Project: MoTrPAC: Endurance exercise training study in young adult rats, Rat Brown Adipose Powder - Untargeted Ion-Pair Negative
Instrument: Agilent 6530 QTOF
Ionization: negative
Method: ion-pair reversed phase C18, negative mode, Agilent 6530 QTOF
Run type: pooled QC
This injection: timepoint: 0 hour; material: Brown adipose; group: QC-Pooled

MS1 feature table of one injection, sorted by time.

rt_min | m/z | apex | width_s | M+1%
11.01 | 1057.951 | 5.0e3 | 13 | -
11.01 | 241.085 | 2.2e3 | 5 | -
11.01 | 1063.903 | 2.0e3 | 8 | -
11.02 | 590.930 | 6.7e3 | 8 | 19
11.02 | 549.952 | 3.8e3 | 17 | -
11.04 | 739.203 | 4.2e3 | 16 | -
11.04 | 529.976 | 3.3e3 | 13 | -
11.04 | 618.923 | 2.8e3 | 10 | -
11.04 | 576.912 | 2.1e3 | 12 | -
11.06 | 1078.929 | 5.7e3 | 9 | 36
11.06 | 1087.881 | 4.1e3 | 9 | 45
11.06 | 790.136 | 2.6e3 | 6 | 57
11.07 | 634.929 | 4.5e3 | 10 | 21
11.07 | 1100.912 | 3.0e3 | 6 | 33
11.11 | 719.907 | 3.7e3 | 8 | -
11.11 | 59.015 | 3.3e3 | 8 | -
11.11 | 222.081 | 3.2e3 | 5 | -
11.11 | 1147.133 | 3.1e3 | 6 | 51
11.11 | 643.879 | 2.6e3 | 9 | -
11.11 | 812.120 | 2.5e3 | 4 | 43
11.12 | 784.072 | 4.4e3 | 5 | 29
11.12 | 772.176 | 4.3e3 | 5 | -
11.12 | 1000.109 | 2.7e3 | 7 | 42
11.14 | 804.884 | 2.8e3 | 6 | -
11.14 | 697.926 | 2.4e3 | 8 | -
11.16 | 683.128 | 9.8e3 | 3 | -
11.16 | 146.966 | 9.3e3 | 5 | -
11.16 | 1099.123 | 4.8e3 | 4 | -
11.16 | 967.086 | 2.3e3 | 3 | -
11.16 | 998.098 | 2.1e3 | 5 | -
11.21 | 915.069 | 2.6e3 | 7 | -
11.27 | 63.994 | 5.1e3 | 7 | -
11.27 | 616.110 | 4.6e3 | 6 | -
11.27 | 967.083 | 3.7e3 | 9 | 38
11.27 | 125.984 | 2.2e3 | 5 | -
11.29 | 226.995 | 4.9e3 | 6 | -
11.29 | 561.540 | 4.5e3 | 8 | 48
11.29 | 62.988 | 3.4e3 | 7 | -
11.29 | 1108.625 | 2.2e3 | 7 | 89
11.29 | 1121.151 | 2.0e3 | 8 | -
11.30 | 1097.634 | 7.7e3 | 8 | 90
11.30 | 1171.778 | 3.1e3 | 5 | 71
11.30 | 1129.095 | 2.7e3 | 10 | 45
11.30 | 1090.150 | 2.5e3 | 6 | -
11.30 | 209.005 | 2.4e3 | 4 | -
11.32 | 207.012 | 4.1e3 | 5 | -
11.34 | 1109.125 | 5.5e3 | 9 | 54
11.35 | 1014.153 | 8.5e3 | 6 | 44
11.35 | 1104.149 | 7.3e3 | 10 | 77
11.35 | 1115.641 | 3.5e3 | 6 | 44
11.35 | 507.997 | 2.1e3 | 8 | -
11.37 | 784.149 | 3.4e3 | 5 | 31
11.37 | 1131.104 | 3.4e3 | 9 | 45
11.37 | 1036.136 | 3.1e3 | 7 | 46
11.37 | 1015.301 | 2.2e3 | 6 | 38
11.39 | 527.971 | 9.5e3 | 13 | -
11.39 | 1159.102 | 9.3e3 | 6 | 40
11.39 | 229.941 | 8.2e3 | 5 | 11
11.39 | 836.074 | 7.7e3 | 6 | 34
11.39 | 858.056 | 3.7e3 | 5 | -
11.39 | 717.997 | 2.4e3 | 9 | 32
11.40 | 788.089 | 6.2e3 | 6 | 33
11.40 | 798.098 | 2.7e3 | 6 | 42
11.40 | 732.119 | 2.1e3 | 6 | -
11.40 | 346.056 | 2.1e3 | 45 | -
11.42 | 612.948 | 5.2e3 | 16 | 20
11.42 | 1125.120 | 4.9e3 | 5 | -
11.42 | 1147.108 | 2.6e3 | 4 | -
11.42 | 634.930 | 2.3e3 | 13 | -
11.44 | 1103.146 | 7.9e3 | 7 | -
11.45 | 890.028 | 5.4e3 | 6 | 40
11.45 | 719.907 | 2.4e3 | 29 | -
11.45 | 415.213 | 2.1e3 | 6 | -
11.47 | 402.298 | 5.8e3 | 8 | 28
11.47 | 1047.274 | 5.6e3 | 6 | 39
11.47 | 339.302 | 3.2e3 | 8 | 27
11.47 | 912.010 | 2.8e3 | 6 | 26
11.49 | 399.324 | 6.0e3 | 8 | 31
11.49 | 422.531 | 3.2e3 | 7 | 28
11.49 | 560.276 | 2.4e3 | 7 | -
11.49 | 99.926 | 2.0e3 | 17 | -
11.52 | 808.117 | 2.1e3 | 6 | 46
11.52 | 830.074 | 2.0e3 | 7 | 35
11.54 | 1048.135 | 4.2e3 | 6 | 34
11.55 | 927.122 | 3.2e3 | 6 | 88
11.55 | 369.241 | 3.2e3 | 5 | -
11.57 | 637.287 | 3.8e3 | 6 | 33
11.59 | 818.012 | 8.4e3 | 6 | 61
11.59 | 866.159 | 3.3e3 | 7 | 36
11.60 | 1042.149 | 7.4e3 | 7 | 40
11.60 | 1064.131 | 2.4e3 | 8 | 54
11.62 | 784.150 | 9.8e3 | 6 | 38
11.64 | 856.085 | 7.2e3 | 7 | 35
11.64 | 878.067 | 2.5e3 | 8 | 29
11.65 | 1144.169 | 8.8e3 | 7 | 43
11.65 | 560.591 | 5.9e3 | 6 | 45
11.65 | 1166.151 | 3.6e3 | 7 | 49
11.65 | 1188.132 | 2.2e3 | 9 | 54
11.67 | 343.259 | 2.8e3 | 5 | -
11.69 | 477.185 | 6.6e3 | 4 | 14
11.69 | 168.989 | 6.4e3 | 5 | -
11.74 | 357.312 | 2.8e3 | 8 | 36
11.75 | 288.979 | 6.6e3 | 4 | -
11.75 | 1104.177 | 3.1e3 | 6 | 30
11.80 | 485.335 | 2.6e3 | 9 | 34
11.82 | 725.117 | 7.3e3 | 7 | 53
11.82 | 259.002 | 2.5e3 | 13 | -
11.90 | 180.990 | 2.3e3 | 11 | -
11.92 | 244.986 | 4.9e3 | 9 | -
11.94 | 621.896 | 2.5e3 | 64 | -
11.95 | 656.832 | 7.0e3 | 30 | -
11.97 | 826.787 | 5.1e3 | 21 | 10
11.97 | 996.743 | 3.9e3 | 20 | -
11.97 | 343.260 | 3.9e3 | 9 | -
11.97 | 276.993 | 2.1e3 | 12 | -
11.99 | 741.809 | 6.0e3 | 26 | -
12.00 | 911.765 | 4.1e3 | 25 | 12
12.02 | 1081.720 | 3.7e3 | 19 | -
12.02 | 1166.699 | 2.5e3 | 24 | -
12.04 | 486.877 | 7.3e3 | 31 | -
12.04 | 357.312 | 3.7e3 | 7 | 32
12.05 | 571.854 | 7.5e3 | 32 | -
12.09 | 765.102 | 2.1e3 | 8 | 81
12.10 | 432.271 | 8.7e3 | 7 | 31
12.10 | 143.992 | 2.5e3 | 17 | -
12.10 | 387.025 | 2.1e3 | 8 | -
12.12 | 465.989 | 3.1e3 | 15 | -
12.12 | 141.017 | 3.0e3 | 6 | -
12.12 | 1075.702 | 2.8e3 | 6 | -
12.12 | 1160.682 | 2.0e3 | 6 | -
12.14 | 735.792 | 4.0e3 | 45 | -
12.15 | 299.007 | 5.8e3 | 14 | -
12.15 | 381.011 | 5.2e3 | 15 | -
12.15 | 383.985 | 4.0e3 | 9 | -
12.15 | 463.016 | 3.9e3 | 22 | 29
12.15 | 836.150 | 3.5e3 | 7 | 32
12.15 | 1069.684 | 2.3e3 | 16 | -
12.17 | 217.004 | 8.8e3 | 13 | 8
12.17 | 644.798 | 2.9e3 | 12 | -
12.17 | 301.982 | 2.6e3 | 11 | -
12.17 | 377.967 | 2.4e3 | 9 | -
12.19 | 219.978 | 5.1e3 | 16 | -
12.19 | 729.775 | 3.0e3 | 11 | -
12.19 | 474.843 | 2.4e3 | 8 | -
12.19 | 984.706 | 2.4e3 | 15 | -
12.19 | 457.000 | 2.2e3 | 10 | -
12.20 | 480.859 | 5.0e3 | 22 | -
12.20 | 222.953 | 4.3e3 | 12 | -
12.20 | 374.993 | 3.2e3 | 12 | 24
12.20 | 814.753 | 2.6e3 | 14 | -
12.22 | 565.838 | 5.3e3 | 23 | -
12.22 | 559.821 | 2.7e3 | 12 | -
12.24 | 395.882 | 6.6e3 | 21 | -
12.24 | 650.815 | 4.4e3 | 41 | -
12.25 | 310.905 | 6.1e3 | 14 | -
12.25 | 389.241 | 4.4e3 | 8 | 30
12.29 | 119.036 | 2.2e3 | 10 | -
12.30 | 820.770 | 4.0e3 | 52 | -
12.30 | 430.329 | 3.8e3 | 6 | 24
12.30 | 427.355 | 2.2e3 | 7 | -
12.32 | 242.177 | 2.3e3 | 6 | -
12.32 | 386.231 | 2.3e3 | 6 | -
12.32 | 276.993 | 2.2e3 | 12 | -
12.37 | 210.150 | 4.5e3 | 8 | 15
12.37 | 408.056 | 3.5e3 | 5 | -
12.37 | 343.260 | 2.4e3 | 7 | -
12.39 | 905.747 | 3.3e3 | 57 | -
12.40 | 990.725 | 3.4e3 | 12 | -
12.40 | 249.032 | 3.4e3 | 5 | -
12.45 | 839.148 | 2.4e3 | 7 | -
12.45 | 1003.087 | 2.3e3 | 7 | -
12.47 | 850.165 | 6.7e3 | 7 | 39
12.47 | 924.126 | 3.4e3 | 6 | 29
12.47 | 1009.102 | 2.7e3 | 7 | -
12.47 | 748.154 | 2.1e3 | 7 | -
12.47 | 918.108 | 2.0e3 | 6 | 29
12.49 | 1094.082 | 2.2e3 | 6 | -
12.55 | 447.026 | 2.3e3 | 30 | -
12.59 | 294.985 | 3.1e3 | 5 | -
12.59 | 519.022 | 2.2e3 | 7 | -
12.59 | 449.017 | 2.0e3 | 29 | -
12.59 | 507.031 | 2.0e3 | 17 | -
12.62 | 577.028 | 2.2e3 | 13 | -
12.64 | 597.245 | 4.0e3 | 6 | 26
12.64 | 599.261 | 3.3e3 | 7 | 54
12.64 | 405.019 | 2.7e3 | 23 | -
12.64 | 387.024 | 2.6e3 | 35 | -
12.64 | 760.478 | 2.6e3 | 5 | -
12.64 | 463.025 | 2.5e3 | 15 | -
12.64 | 481.020 | 2.1e3 | 25 | -
12.67 | 454.050 | 2.8e3 | 6 | -
12.67 | 484.375 | 2.4e3 | 6 | -
12.67 | 1160.679 | 2.4e3 | 27 | -
12.67 | 501.032 | 2.3e3 | 12 | -
12.67 | 613.020 | 2.2e3 | 16 | -
12.67 | 527.026 | 2.1e3 | 7 | -
12.69 | 391.005 | 2.2e3 | 51 | -
12.70 | 591.041 | 2.5e3 | 8 | -
12.70 | 515.022 | 2.1e3 | 11 | -
12.70 | 541.032 | 2.1e3 | 11 | -
12.75 | 547.026 | 2.3e3 | 8 | -
12.77 | 441.012 | 2.2e3 | 11 | -
12.77 | 477.024 | 2.1e3 | 23 | -
12.79 | 501.024 | 2.1e3 | 12 | -
12.79 | 549.024 | 2.1e3 | 9 | -
12.80 | 575.036 | 2.5e3 | 14 | -
12.82 | 431.287 | 2.4e3 | 8 | -
12.82 | 531.021 | 2.3e3 | 15 | 48
12.82 | 555.032 | 2.1e3 | 5 | -
12.82 | 463.019 | 2.1e3 | 15 | -
12.83 | 425.339 | 3.4e3 | 8 | -
12.83 | 469.027 | 3.3e3 | 43 | 36
12.83 | 437.020 | 2.7e3 | 50 | -
12.83 | 663.017 | 2.6e3 | 9 | -
12.83 | 525.032 | 2.5e3 | 22 | -
12.83 | 495.033 | 2.3e3 | 10 | -
12.83 | 475.029 | 2.1e3 | 5 | -
12.83 | 405.014 | 2.1e3 | 39 | -
12.85 | 864.180 | 4.5e3 | 6 | 37
12.85 | 527.031 | 2.7e3 | 34 | -
12.85 | 565.033 | 2.5e3 | 7 | -
12.85 | 379.256 | 2.3e3 | 7 | -
12.85 | 669.033 | 2.2e3 | 5 | -
12.85 | 373.010 | 2.1e3 | 30 | -
12.85 | 431.024 | 2.0e3 | 21 | -
12.87 | 677.028 | 3.0e3 | 8 | -
12.87 | 459.017 | 2.7e3 | 29 | -
12.87 | 473.019 | 2.7e3 | 24 | -
12.87 | 567.030 | 2.4e3 | 16 | -
12.87 | 637.034 | 2.4e3 | 20 | -
12.87 | 449.024 | 2.0e3 | 9 | -
12.88 | 679.038 | 2.6e3 | 12 | -
12.88 | 729.040 | 2.2e3 | 19 | -
12.88 | 521.032 | 2.2e3 | 8 | -
12.90 | 625.024 | 2.6e3 | 9 | -
12.92 | 455.016 | 3.7e3 | 42 | -
12.92 | 423.009 | 3.3e3 | 46 | -
12.92 | 623.030 | 2.8e3 | 10 | -
12.92 | 541.037 | 2.7e3 | 14 | 48
12.92 | 763.043 | 2.1e3 | 13 | -
12.92 | 737.035 | 2.1e3 | 15 | 50
12.93 | 531.029 | 2.8e3 | 22 | -
12.93 | 697.030 | 2.7e3 | 11 | 44
12.93 | 451.026 | 2.3e3 | 26 | -
12.93 | 439.014 | 2.3e3 | 13 | -
12.93 | 805.029 | 2.0e3 | 8 | -
12.95 | 481.019 | 3.0e3 | 41 | -
12.95 | 517.024 | 2.5e3 | 22 | -
12.95 | 483.019 | 2.3e3 | 12 | -
12.97 | 454.050 | 2.1e3 | 7 | -
12.98 | 523.024 | 2.8e3 | 12 | -
12.98 | 453.015 | 2.3e3 | 20 | -
12.98 | 471.020 | 2.2e3 | 15 | -
13.00 | 558.329 | 4.9e3 | 6 | 42
13.00 | 465.015 | 2.9e3 | 36 | -
13.00 | 489.019 | 2.0e3 | 8 | -
13.02 | 428.277 | 3.5e3 | 7 | -
13.02 | 509.019 | 3.1e3 | 9 | -
13.02 | 699.035 | 2.7e3 | 13 | -
13.02 | 443.017 | 2.5e3 | 15 | -
13.03 | 505.019 | 3.5e3 | 17 | -
13.03 | 493.026 | 2.5e3 | 31 | -
13.03 | 646.042 | 2.5e3 | 12 | -
13.07 | 507.024 | 2.6e3 | 27 | -
13.07 | 761.047 | 2.3e3 | 10 | -
13.07 | 678.033 | 2.1e3 | 15 | -
13.08 | 551.032 | 4.2e3 | 23 | -
13.08 | 565.027 | 3.8e3 | 23 | -
13.08 | 632.025 | 2.3e3 | 9 | -
13.08 | 343.259 | 2.3e3 | 5 | -
13.08 | 532.023 | 2.2e3 | 27 | -
13.08 | 582.023 | 2.1e3 | 21 | -
13.10 | 143.108 | 4.9e3 | 5 | -
13.10 | 505.013 | 4.8e3 | 42 | 42
13.10 | 332.183 | 3.8e3 | 4 | -
13.10 | 401.338 | 3.3e3 | 7 | -
13.10 | 713.027 | 3.0e3 | 7 | -
13.10 | 421.010 | 2.2e3 | 36 | -
13.12 | 385.271 | 5.7e3 | 5 | -
13.12 | 523.020 | 3.6e3 | 7 | -
13.12 | 501.024 | 3.4e3 | 20 | -
13.12 | 433.009 | 2.3e3 | 9 | -
13.12 | 483.023 | 2.2e3 | 10 | -
13.12 | 463.019 | 2.1e3 | 7 | -
13.13 | 251.096 | 9.4e3 | 5 | -
13.13 | 543.024 | 4.1e3 | 52 | -
13.13 | 929.059 | 2.1e3 | 21 | -
13.13 | 576.033 | 2.0e3 | 44 | -
13.15 | 553.017 | 3.9e3 | 47 | -
13.15 | 545.028 | 3.9e3 | 33 | -
13.15 | 535.023 | 3.7e3 | 23 | -
13.15 | 493.014 | 2.9e3 | 38 | -
13.15 | 471.011 | 2.8e3 | 30 | -
13.15 | 441.006 | 2.7e3 | 20 | -
13.15 | 451.013 | 2.6e3 | 17 | -
13.15 | 656.046 | 2.3e3 | 14 | -
13.15 | 381.006 | 2.1e3 | 27 | -
13.15 | 427.007 | 2.1e3 | 6 | -
13.15 | 461.018 | 2.1e3 | 24 | -
13.17 | 563.025 | 4.4e3 | 54 | -
13.17 | 701.037 | 4.3e3 | 20 | -
13.17 | 541.026 | 3.2e3 | 25 | 53
13.17 | 539.026 | 3.2e3 | 37 | -
13.17 | 485.017 | 2.8e3 | 35 | -
13.17 | 664.032 | 2.6e3 | 19 | -
13.17 | 445.187 | 2.2e3 | 5 | -
13.17 | 445.010 | 2.2e3 | 8 | -
13.17 | 401.005 | 2.0e3 | 31 | -
13.18 | 537.018 | 5.4e3 | 45 | 35
13.18 | 378.154 | 5.2e3 | 5 | -
13.18 | 487.019 | 3.7e3 | 56 | -
13.18 | 499.017 | 3.6e3 | 38 | -
13.18 | 715.047 | 3.5e3 | 7 | -
13.18 | 473.009 | 3.3e3 | 45 | -
13.18 | 841.053 | 2.3e3 | 9 | -
13.18 | 459.013 | 2.3e3 | 18 | -
13.18 | 435.013 | 2.1e3 | 19 | -
13.18 | 590.031 | 2.0e3 | 20 | -
13.20 | 551.025 | 5.8e3 | 27 | -
13.20 | 549.019 | 5.1e3 | 55 | -
13.20 | 795.039 | 3.3e3 | 19 | -
13.20 | 457.009 | 3.2e3 | 22 | -
13.20 | 495.021 | 3.0e3 | 48 | -
13.20 | 825.045 | 2.9e3 | 16 | -
13.20 | 469.017 | 2.8e3 | 8 | -
13.20 | 477.013 | 2.6e3 | 48 | -
13.20 | 463.008 | 2.6e3 | 34 | -
13.20 | 596.030 | 2.4e3 | 18 | -
13.22 | 673.034 | 5.5e3 | 55 | -
13.22 | 807.043 | 4.2e3 | 21 | -
13.22 | 743.035 | 3.6e3 | 22 | -
13.22 | 503.021 | 2.9e3 | 41 | -
13.22 | 475.013 | 2.5e3 | 14 | -
13.22 | 792.049 | 2.0e3 | 13 | -
13.23 | 607.031 | 4.9e3 | 50 | 47
13.23 | 655.036 | 4.9e3 | 40 | -
13.23 | 577.024 | 4.7e3 | 12 | -
13.23 | 573.027 | 4.1e3 | 29 | -
13.23 | 511.020 | 3.9e3 | 17 | -
13.23 | 571.030 | 3.7e3 | 25 | -
13.23 | 557.021 | 3.7e3 | 56 | -
13.23 | 513.023 | 3.2e3 | 53 | -
13.23 | 889.059 | 2.5e3 | 23 | -
13.25 | 483.010 | 3.8e3 | 18 | -
13.25 | 491.009 | 3.3e3 | 22 | -
13.25 | 668.043 | 2.4e3 | 14 | -
13.25 | 594.036 | 2.4e3 | 22 | -
13.25 | 479.013 | 2.4e3 | 20 | -
13.25 | 590.041 | 2.1e3 | 11 | -
13.27 | 645.030 | 6.2e3 | 60 | 47
13.27 | 659.034 | 5.7e3 | 56 | -
13.27 | 555.014 | 5.3e3 | 33 | -
13.27 | 613.028 | 5.2e3 | 47 | -
13.27 | 591.029 | 4.9e3 | 41 | -
13.27 | 605.028 | 4.6e3 | 34 | -
13.27 | 515.015 | 4.3e3 | 31 | 45
13.27 | 509.014 | 3.4e3 | 21 | -
13.27 | 467.017 | 3.2e3 | 43 | -
13.27 | 503.011 | 3.1e3 | 30 | -
13.27 | 857.054 | 3.0e3 | 42 | 43
13.27 | 582.026 | 2.7e3 | 42 | -
13.27 | 439.006 | 2.5e3 | 20 | -
13.27 | 419.004 | 2.4e3 | 17 | -
13.27 | 734.045 | 2.3e3 | 17 | -
13.27 | 917.064 | 2.2e3 | 20 | -
13.27 | 484.255 | 2.1e3 | 4 | -
13.27 | 901.054 | 2.1e3 | 15 | -
13.27 | 433.012 | 2.1e3 | 27 | -
13.27 | 562.038 | 2.0e3 | 10 | -
13.28 | 569.024 | 6.0e3 | 48 | 32
13.28 | 579.028 | 5.3e3 | 40 | -
13.28 | 559.025 | 4.8e3 | 56 | -
13.28 | 721.035 | 4.0e3 | 8 | -
13.28 | 529.022 | 3.5e3 | 48 | 46
13.28 | 527.018 | 3.4e3 | 32 | -
13.28 | 710.045 | 3.1e3 | 10 | -
13.28 | 497.023 | 3.1e3 | 46 | -
13.28 | 451.004 | 2.7e3 | 25 | -
13.28 | 489.013 | 2.7e3 | 40 | -
13.28 | 437.008 | 2.6e3 | 14 | -
13.28 | 718.043 | 2.2e3 | 15 | -
13.28 | 622.043 | 2.2e3 | 4 | -
13.28 | 754.055 | 2.0e3 | 8 | -
13.28 | 919.051 | 2.0e3 | 9 | -
13.30 | 609.029 | 4.9e3 | 61 | -
13.30 | 817.047 | 4.0e3 | 28 | -
13.30 | 541.021 | 3.8e3 | 17 | -
13.30 | 781.044 | 3.8e3 | 22 | -
13.30 | 588.028 | 2.5e3 | 22 | -
13.30 | 714.044 | 2.4e3 | 21 | -
13.30 | 905.058 | 2.2e3 | 18 | -
13.30 | 578.035 | 2.1e3 | 33 | -
13.32 | 615.030 | 6.0e3 | 49 | -
13.32 | 627.032 | 5.7e3 | 50 | 49
13.32 | 641.033 | 5.4e3 | 47 | -
13.32 | 567.021 | 4.5e3 | 32 | -
13.32 | 523.012 | 4.3e3 | 25 | 32
13.32 | 758.042 | 2.6e3 | 7 | -
13.32 | 632.027 | 2.6e3 | 6 | -
13.32 | 467.010 | 2.5e3 | 14 | -
